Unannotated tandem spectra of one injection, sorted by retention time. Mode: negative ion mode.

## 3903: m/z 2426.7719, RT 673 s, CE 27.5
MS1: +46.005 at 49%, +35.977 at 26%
279.2332 100; 280.2366 16; 283.2651 41; 284.2688 10; 303.2335 27; 304.2349 8; 506.9210 4; 508.3387 10;
770.5683 36; 771.5714 12; 794.5834 5; 795.5675 6; 1231.9036 5; 1323.9861 5; 1453.5847 5; 2053.6653 6

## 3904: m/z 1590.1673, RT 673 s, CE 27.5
112.2936 4; 128.2379 5; 130.5220 5; 140.1492 5; 161.7111 5; 177.2889 6; 204.9972 6; 238.2190 7;
253.2162 10; 255.2345 26; 279.2331 100; 280.2373 24; 281.2487 74; 282.2529 19; 283.2639 30; 284.2699 7;
377.2390 7; 744.5571 25; 745.5601 18; 770.5700 27; 771.5782 16; 814.6146 9; 1426.7380 10; 1444.7462 10

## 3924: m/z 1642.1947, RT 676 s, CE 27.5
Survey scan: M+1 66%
168.0446 4; 279.2331 100; 280.2370 11; 281.2481 4; 283.2643 31; 284.2686 7; 303.2330 24; 304.2373 8;
307.2652 7; 309.2801 10; 508.3409 6; 732.3948 4; 770.5772 16; 771.5740 5; 796.5897 15

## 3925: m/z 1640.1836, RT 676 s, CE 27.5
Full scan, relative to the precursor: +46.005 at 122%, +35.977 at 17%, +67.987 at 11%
279.2329 100; 283.2643 64; 303.2331 78; 490.3311 5; 508.3409 11; 717.2382 6; 770.5704 28; 794.5710 29;
914.4188 6; 1257.0028 6

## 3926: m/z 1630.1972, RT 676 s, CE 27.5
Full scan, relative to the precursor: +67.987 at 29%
147.7352 4; 246.8438 6; 279.2335 100; 279.2625 9; 283.2646 30; 383.2146 6; 412.1338 6; 508.3418 10;
770.5768 24; 890.7877 7

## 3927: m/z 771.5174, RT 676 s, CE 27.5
168.0443 6; 279.2332 100; 280.2365 70; 283.2644 35; 284.2677 23

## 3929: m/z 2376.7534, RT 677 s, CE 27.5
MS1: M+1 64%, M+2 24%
239.8101 16; 241.3212 16; 279.2328 100; 281.2496 24; 283.2653 32; 289.4615 18; 318.4941 18; 387.2767 19;
425.6794 24; 459.9473 22; 479.7846 21; 557.8155 21; 557.9577 23; 770.5706 51; 1358.3815 31; 1715.2769 27

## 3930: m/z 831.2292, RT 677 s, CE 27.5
279.2331 100; 280.2365 20; 283.2644 36; 284.2677 7; 508.3415 4

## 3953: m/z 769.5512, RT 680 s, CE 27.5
91.9718 42; 91.9779 57; 136.9675 19; 253.2587 21; 283.2642 38; 284.2676 77; 285.2707 32; 295.2930 20;
300.3081 19; 303.2327 57; 304.2358 100; 305.2391 96; 306.2436 19; 321.9236 17; 337.4001 19; 338.2243 18;
504.4828 21

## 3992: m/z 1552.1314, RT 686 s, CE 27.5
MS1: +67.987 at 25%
259.2438 8; 283.2643 51; 303.2331 100; 480.3105 9; 766.5431 14

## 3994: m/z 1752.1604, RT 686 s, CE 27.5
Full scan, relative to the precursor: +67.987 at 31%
142.4313 49; 170.5481 60; 230.4613 71; 264.5648 68; 491.8274 80; 650.5040 100

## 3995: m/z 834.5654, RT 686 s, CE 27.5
91.9765 24; 196.0388 4; 259.2433 6; 279.2325 9; 280.2367 18; 281.2395 9; 282.2426 6; 283.2657 39;
303.2329 100; 327.2333 10; 480.3104 8; 766.5380 7

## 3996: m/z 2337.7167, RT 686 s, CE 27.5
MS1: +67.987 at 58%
196.0413 5; 205.1986 5; 249.4674 6; 266.7985 6; 283.2646 39; 303.2329 100; 480.3093 11; 549.0575 7;
574.9694 7; 627.6315 8; 681.8359 8; 712.6821 7; 766.5415 30; 908.2817 9; 1058.6404 8; 1720.3660 10;
1842.4446 10; 2013.8634 10

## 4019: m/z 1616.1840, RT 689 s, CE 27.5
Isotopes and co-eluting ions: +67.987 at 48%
279.2330 100; 280.2360 21; 281.2496 5; 283.2640 33; 284.2681 9; 307.2641 4; 508.3435 4; 770.5704 21;
771.5744 21

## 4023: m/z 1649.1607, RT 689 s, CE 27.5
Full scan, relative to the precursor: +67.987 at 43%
145.9814 11; 163.1759 10; 180.5853 11; 200.5813 13; 241.0124 23; 244.7819 12; 247.8695 14; 279.4169 13;
281.2497 32; 283.2653 34; 320.9959 13; 412.2719 13; 419.2555 19; 713.1016 17; 863.5651 100; 864.5726 88;
982.2985 18; 1313.9811 19

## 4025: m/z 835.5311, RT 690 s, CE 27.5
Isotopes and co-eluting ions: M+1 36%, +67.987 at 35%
91.9740 68; 178.8918 10; 259.2446 16; 283.2644 34; 284.2680 29; 303.2330 100; 304.2366 84; 327.2312 16;
328.2360 13; 353.2107 10; 533.5962 9; 751.0745 9

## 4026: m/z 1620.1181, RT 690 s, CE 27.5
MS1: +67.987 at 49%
132.1567 7; 160.4559 9; 213.6556 10; 283.2654 37; 284.2670 16; 303.2321 100; 304.2369 26; 309.5449 11;
383.3304 11; 480.3103 17; 766.5425 39; 922.3322 15

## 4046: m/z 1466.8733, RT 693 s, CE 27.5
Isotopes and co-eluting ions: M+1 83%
116.0369 14; 120.0705 10; 158.0467 13; 161.1907 11; 224.9850 12; 242.7335 12; 306.0832 100; 437.5175 12;
574.0327 14; 632.5973 20; 1159.7944 20; 1466.8711 81

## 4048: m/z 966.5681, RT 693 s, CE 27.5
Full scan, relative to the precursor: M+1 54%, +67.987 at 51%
91.9759 10; 112.9869 100

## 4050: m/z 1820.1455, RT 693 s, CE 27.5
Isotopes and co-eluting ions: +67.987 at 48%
161.8179 56; 162.3684 57; 180.9738 65; 249.0842 64; 321.1420 75; 556.1432 85; 621.9292 78; 660.4902 92;
667.6683 97; 1627.2791 100

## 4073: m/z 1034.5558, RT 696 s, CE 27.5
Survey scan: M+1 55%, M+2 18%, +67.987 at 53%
91.9763 35; 112.9870 100; 180.9738 8; 197.8493 4; 250.9726 4; 568.1321 5

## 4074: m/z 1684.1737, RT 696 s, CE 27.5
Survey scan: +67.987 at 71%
124.7486 19; 128.7849 19; 133.0168 20; 146.4680 22; 279.2329 100; 619.7818 39; 722.7452 41

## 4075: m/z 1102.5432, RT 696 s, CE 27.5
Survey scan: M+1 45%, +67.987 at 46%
91.9715 14; 91.9776 21; 112.9869 100; 180.9747 10; 284.7946 8; 524.0529 8; 627.1368 8; 647.3492 7;
927.1096 9; 935.6946 9

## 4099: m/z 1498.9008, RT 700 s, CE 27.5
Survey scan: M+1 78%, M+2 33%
243.9486 18; 306.0841 93; 426.9423 20; 1191.7983 23; 1196.4935 20; 1334.6710 28; 1498.8810 100

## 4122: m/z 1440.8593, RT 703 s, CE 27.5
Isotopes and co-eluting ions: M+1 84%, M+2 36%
100.7868 21; 209.5231 21; 306.0833 77; 443.6282 27; 675.3137 26; 1440.8544 100

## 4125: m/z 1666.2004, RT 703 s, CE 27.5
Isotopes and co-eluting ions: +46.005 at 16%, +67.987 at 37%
161.3482 6; 171.9968 7; 202.5401 8; 206.2640 7; 242.3913 8; 272.4636 8; 279.2332 100; 283.2637 51;
285.2588 9; 329.2493 65; 330.4951 9; 391.2157 11; 415.4493 9; 736.8165 11; 770.5712 23; 820.5861 19

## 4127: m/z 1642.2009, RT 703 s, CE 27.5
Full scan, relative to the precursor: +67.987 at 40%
188.8714 7; 196.0831 9; 200.9691 8; 279.2332 100; 283.2647 76; 305.2485 83; 332.7815 9; 368.9760 10;
467.6113 10; 770.5725 42; 796.5873 28; 1238.9723 12

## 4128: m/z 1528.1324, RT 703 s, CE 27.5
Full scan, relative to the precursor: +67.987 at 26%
128.5704 12; 202.1766 10; 265.7150 11; 279.2334 100; 283.2650 33; 351.3379 10; 354.0671 11; 354.4048 10;
550.8128 11; 1202.3083 12; 1227.6642 12

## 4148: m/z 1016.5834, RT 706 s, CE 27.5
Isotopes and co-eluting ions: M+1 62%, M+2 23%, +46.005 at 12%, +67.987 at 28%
91.9723 16; 91.9783 14; 112.9871 100; 137.9503 8; 528.7015 9; 589.2104 7; 641.5425 8; 758.1887 7

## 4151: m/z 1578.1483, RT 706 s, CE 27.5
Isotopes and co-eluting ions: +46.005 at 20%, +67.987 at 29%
131.4336 4; 133.4609 5; 152.5453 5; 158.9932 4; 226.5004 5; 279.2334 100; 280.2372 21; 283.2637 33;
370.6340 6; 642.1963 7; 742.5424 10; 747.8565 8; 1091.6445 9; 1205.4170 9

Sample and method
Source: Mus musculus
Acquired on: Thermo Q Exactive Orbitrap
Medium: linoleic acid-enriched diet
Material: blood plasma
Treatment: vehicle
Run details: sample source: Plasma; diet: LA; chromatography: Reversed phase; Thermo Acclaim C30 (150 x 2.1mm,3um)
Data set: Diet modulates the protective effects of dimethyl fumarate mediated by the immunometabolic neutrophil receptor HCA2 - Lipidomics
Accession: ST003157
